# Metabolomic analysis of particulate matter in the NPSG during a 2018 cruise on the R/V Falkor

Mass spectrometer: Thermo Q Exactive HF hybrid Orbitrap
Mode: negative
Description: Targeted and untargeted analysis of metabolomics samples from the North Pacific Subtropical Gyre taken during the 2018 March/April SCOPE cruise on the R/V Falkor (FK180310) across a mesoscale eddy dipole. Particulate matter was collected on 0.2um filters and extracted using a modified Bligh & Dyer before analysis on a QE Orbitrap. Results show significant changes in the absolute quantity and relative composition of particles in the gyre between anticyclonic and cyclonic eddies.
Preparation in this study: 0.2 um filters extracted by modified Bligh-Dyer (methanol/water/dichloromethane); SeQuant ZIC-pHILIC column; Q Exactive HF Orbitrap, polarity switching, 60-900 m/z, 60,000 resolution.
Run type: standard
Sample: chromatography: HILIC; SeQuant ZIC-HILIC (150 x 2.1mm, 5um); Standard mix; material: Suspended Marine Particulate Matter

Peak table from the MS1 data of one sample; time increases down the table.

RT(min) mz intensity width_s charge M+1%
5.22 68.013 4.5e5 7 - -
5.22 122.035 3.6e5 15 - -
5.22 61.027 2.7e5 14 - -
5.22 445.643 2.5e5 16 - -
5.22 96.056 1.9e5 10 - -
5.22 121.040 1.8e5 18 - -
5.22 134.071 1.3e5 8 - -
5.22 149.046 1.2e5 8 - -
5.22 169.086 9.9e4 10 - -
5.23 61.010 1.9e5 5 - -
5.23 60.974 1.7e5 23 - -
5.23 60.980 1.3e5 6 - -
5.25 60.957 2.6e5 9 - -
5.25 162.066 2.3e5 23 - -
5.25 114.019 1.9e5 20 - -
5.25 144.056 1.7e5 23 - -
5.25 60.973 1.6e5 10 - -
5.26 114.935 4.2e5 25 - -
5.26 175.011 3.4e5 20 - -
5.26 217.836 1.8e5 23 - -
5.26 136.034 1.4e5 15 - -
5.26 241.108 1.3e5 20 - -
5.26 180.958 1.1e5 23 - -
5.26 191.093 8.4e4 8 - -
5.28 375.203 1.3e5 7 - -
5.29 61.003 2.9e5 7 - -
5.29 61.027 2.7e5 6 - -
5.29 157.086 1.2e5 17 - -
5.31 391.198 1.4e5 11 - -
5.32 92.024 6.4e5 11 - -
5.32 114.935 3.4e5 4 - -
5.32 198.078 1.9e5 7 - -
5.32 96.976 1.7e5 32 - -
5.32 133.984 1.1e5 6 - -
5.32 239.140 1.1e5 9 - -
5.35 166.017 5.6e5 6 - -
5.35 157.012 1.9e5 19 - -
5.35 102.055 1.0e5 6 - -
5.35 99.008 9.9e4 7 - -
5.37 319.140 1.9e5 25 - -
5.37 141.003 8.5e4 14 - -
5.38 104.042 2.2e5 24 - -
5.38 61.009 1.7e5 29 - -
5.38 247.119 1.1e5 9 - -
5.38 215.003 9.4e4 5 - -
5.40 60.967 6.5e5 17 - -
5.40 146.024 1.4e5 19 - -
5.40 275.150 1.0e5 6 - -
5.41 65.997 3.8e5 32 - -
5.41 125.035 1.5e5 14 - -
5.41 96.008 1.4e5 7 - -
5.41 100.003 1.1e5 5 - -
5.43 99.019 1.5e5 8 - -
5.44 111.044 9.7e4 8 - -
5.46 138.066 2.5e5 30 - -
5.46 66.009 2.4e5 11 - -
5.46 98.024 2.2e5 13 - -
5.46 210.059 2.1e5 60 - -
5.46 134.071 1.7e5 7 - -
5.49 114.935 4.1e5 10 - -
5.50 84.008 1.7e5 40 - -
5.50 190.974 1.2e5 25 - -
5.52 315.145 2.1e5 5 - -
5.52 213.073 1.7e5 15 - -
5.53 114.935 3.9e5 10 - -
5.53 171.138 2.9e5 36 - -
5.53 61.027 2.8e5 48 - -
5.55 257.103 1.6e5 36 - -
5.56 391.198 2.0e5 64 - -
5.56 157.086 1.4e5 14 - -
5.56 329.049 1.3e5 8 - -
5.58 305.125 1.9e5 29 - -
5.58 263.114 1.3e5 20 - -
5.58 154.086 9.6e4 5 - -
5.59 284.268 1.7e5 22 - -
5.59 275.114 1.6e5 17 - -
5.61 245.139 1.4e5 15 - -
5.62 82.040 7.6e5 4 - -
5.62 68.013 7.1e5 6 - -
5.62 134.035 6.0e5 5 - -
5.62 120.056 5.8e5 5 - -
5.62 136.051 5.8e5 5 - -
5.62 105.045 5.3e5 27 - -
5.62 123.055 5.3e5 5 - -
5.62 148.051 5.1e5 5 - -
5.62 157.051 4.2e5 6 - -
5.62 150.066 4.2e5 5 - -
5.62 131.035 4.1e5 5 - -
5.62 147.066 4.0e5 7 - -
5.62 124.051 3.8e5 5 - -
5.62 134.981 1.7e5 45 - -
5.62 100.003 1.1e5 8 - -
5.62 172.976 1.1e5 18 - -
5.64 60.978 1.7e5 13 - -
5.64 375.203 1.4e5 16 - -
5.64 93.008 9.2e4 4 - -
5.66 128.034 1.7e5 39 - -
5.66 141.003 1.7e5 22 - -
5.66 199.133 1.1e5 8 - -
5.67 146.024 1.2e5 18 - -
